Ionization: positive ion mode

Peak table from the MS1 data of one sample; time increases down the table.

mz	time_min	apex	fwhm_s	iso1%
109.973	7.75	1.2e1	7	-
110.978	7.75	8.2e0	6	-
144.964	7.75	8.1e0	5	-
135.931	7.75	4.1e0	5	-
266.897	7.77	7.1e0	8	-
147.949	7.79	1.5e1	6	-
126.970	7.79	1.1e1	9	-
184.924	7.80	1.7e1	5	-
185.982	7.80	1.4e1	8	-
261.855	7.82	5.1e0	7	-
293.886	7.84	1.0e1	9	-
111.969	7.84	9.1e0	17	-
438.770	7.84	5.1e0	10	-
410.777	7.84	3.0e0	4	-
113.017	7.86	9.1e0	5	-
114.072	7.86	3.0e0	10	-
100.343	7.87	6.3e0	14	-
102.960	7.87	5.1e0	8	-
101.440	7.87	4.3e0	8	-
245.884	7.91	1.2e1	8	-
124.962	7.91	8.1e0	5	-
211.427	7.91	8.1e0	15	-
171.961	7.94	4.1e0	5	-
181.931	7.96	8.2e0	8	-
147.946	7.97	1.7e1	22	-
109.970	7.97	1.4e1	11	-
259.861	7.97	9.1e0	15	-
100.460	7.97	4.1e0	10	-
149.023	8.01	7.1e0	9	-
112.956	8.03	1.8e1	29	-
184.926	8.03	1.7e1	7	-
117.933	8.03	1.3e1	6	-
118.959	8.03	7.1e0	19	-
111.964	8.03	5.1e0	7	-
195.993	8.03	5.1e0	6	-
100.072	8.04	5.1e0	7	-
179.994	8.06	5.1e0	8	-
100.872	8.06	4.1e0	5	-
155.978	8.08	9.1e0	5	-
153.127	8.08	9.1e0	9	-
